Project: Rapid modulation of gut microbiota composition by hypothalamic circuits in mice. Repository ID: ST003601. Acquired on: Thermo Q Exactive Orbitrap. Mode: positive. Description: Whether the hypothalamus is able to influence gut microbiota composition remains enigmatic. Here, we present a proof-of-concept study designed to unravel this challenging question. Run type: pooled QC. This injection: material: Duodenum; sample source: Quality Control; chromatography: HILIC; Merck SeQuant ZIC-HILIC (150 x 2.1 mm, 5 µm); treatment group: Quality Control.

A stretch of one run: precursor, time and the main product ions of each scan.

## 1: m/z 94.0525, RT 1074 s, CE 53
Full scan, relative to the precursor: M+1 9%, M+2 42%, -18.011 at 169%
52.0186 <100>; 57.3642 <68>; 57.4174 <70>; 73.0775 <61>; 73.7514 <92>; 80.3376 <70>

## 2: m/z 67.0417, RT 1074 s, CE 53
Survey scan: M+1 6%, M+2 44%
50.1582 <100>; 55.0162 <85>; 55.8268 <98>; 63.9220 <97>

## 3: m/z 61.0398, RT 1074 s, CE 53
61.0285 <33>; 61.0398 <100>; 61.0844 <85>

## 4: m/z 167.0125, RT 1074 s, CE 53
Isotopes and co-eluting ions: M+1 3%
52.7207 <36>; 65.1675 <35>; 65.5367 <35>; 75.8039 <36>; 77.4654 <35>; 86.7013 <38>; 92.0041 <59>; 104.0575 <49>; 121.0839 <100>

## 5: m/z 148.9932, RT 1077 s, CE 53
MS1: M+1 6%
51.1966 <75>; 52.3084 <87>; 94.9630 <88>; 99.7287 <100>; 109.0670 <86>

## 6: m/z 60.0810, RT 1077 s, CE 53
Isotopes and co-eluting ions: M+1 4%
59.9056 <1>; 60.0447 <6>; 60.0559 <2>; 60.0811 <100>

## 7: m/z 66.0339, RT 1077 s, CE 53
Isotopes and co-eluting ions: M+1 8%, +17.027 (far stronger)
54.1469 <3>; 58.6156 <3>; 66.0340 <100>

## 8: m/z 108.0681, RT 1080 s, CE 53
62.9997 <100>; 90.9325 <52>; 92.0024 <70>

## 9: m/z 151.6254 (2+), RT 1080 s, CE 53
56.0497 <3>; 58.0654 <100>; 59.0732 <55>; 60.0763 <3>; 60.0810 <7>; 67.0544 <3>; 72.0808 <3>; 74.0600 <5>; 84.0808 <9>; 86.0965 <2>; 114.1278 <7>; 128.6227 <5>; 129.1247 <3>; 140.1073 <2>; 141.2500 <2>; 151.6255 <49>; 199.1807 <2>; 211.0583 <2>

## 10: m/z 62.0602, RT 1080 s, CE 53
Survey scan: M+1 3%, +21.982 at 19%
50.1615 <13>; 53.6501 <13>; 54.4071 <13>; 54.9644 <13>; 62.0603 <100>

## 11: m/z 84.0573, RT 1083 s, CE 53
50.9173 <31>; 56.0498 <100>

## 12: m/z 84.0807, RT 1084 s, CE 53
56.0498 <40>; 84.0808 <100>

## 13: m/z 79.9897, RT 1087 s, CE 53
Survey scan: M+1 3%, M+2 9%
53.0217 <100>; 53.8825 <65>; 58.0130 <69>; 65.9803 <65>; 67.9158 <70>

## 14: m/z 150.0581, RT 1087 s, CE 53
56.0498 <55>; 61.0109 <100>; 102.9570 <16>; 104.0528 <52>; 133.0321 <38>; 143.9086 <21>

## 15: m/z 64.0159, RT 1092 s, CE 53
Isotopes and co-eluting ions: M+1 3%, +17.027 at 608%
59.0244 <55>; 64.0183 <100>

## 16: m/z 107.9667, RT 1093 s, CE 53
54.0363 <45>; 62.9997 <100>; 92.0012 <57>

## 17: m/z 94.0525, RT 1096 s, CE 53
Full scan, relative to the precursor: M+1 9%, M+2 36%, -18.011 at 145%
52.0186 <100>; 61.3885 <66>; 63.4239 <73>

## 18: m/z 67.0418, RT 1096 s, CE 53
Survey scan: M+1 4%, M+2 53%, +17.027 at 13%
50.1193 <76>; 55.7489 <100>; 61.0667 <90>; 62.8281 <93>

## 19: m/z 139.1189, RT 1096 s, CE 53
74.0872 <23>; 81.0450 <20>; 82.0262 <20>; 92.1102 <100>; 106.1126 <20>; 107.0477 <19>; 121.0399 <27>

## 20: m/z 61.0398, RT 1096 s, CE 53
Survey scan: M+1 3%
54.5917 <9>; 59.5183 <11>; 61.0399 <100>

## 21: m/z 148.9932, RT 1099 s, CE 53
56.7248 <100>; 60.7253 <90>; 62.9715 <80>; 63.2725 <75>; 77.0638 <94>; 111.5726 <89>; 130.6102 <94>

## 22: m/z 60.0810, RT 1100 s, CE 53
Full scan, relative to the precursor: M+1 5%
60.0447 <6>; 60.0560 <2>; 60.0811 <100>

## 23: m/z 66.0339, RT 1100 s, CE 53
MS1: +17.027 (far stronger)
50.2453 <3>; 53.6100 <3>; 54.2315 <3>; 55.5184 <4>; 59.8323 <3>; 66.0340 <100>

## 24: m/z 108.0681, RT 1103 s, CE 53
56.8912 <100>; 62.9995 <99>

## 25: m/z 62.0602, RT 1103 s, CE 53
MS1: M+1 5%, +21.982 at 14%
62.0602 <100>; 62.1994 <11>

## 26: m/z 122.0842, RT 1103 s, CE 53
71.0446 <7>; 75.0756 <100>; 91.9997 <9>; 92.0047 <14>; 105.0698 <30>; 122.0844 <16>

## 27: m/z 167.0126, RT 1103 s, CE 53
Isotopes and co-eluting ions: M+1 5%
69.0350 <45>; 84.9139 <44>; 104.0575 <64>; 121.0840 <100>

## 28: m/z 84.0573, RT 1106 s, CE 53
50.9583 <37>; 56.0497 <100>; 64.8984 <37>

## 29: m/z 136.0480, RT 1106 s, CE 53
86.9593 <18>; 91.0543 <45>; 119.0351 <100>

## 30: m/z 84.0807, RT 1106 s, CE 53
56.0498 <26>; 84.0809 <100>
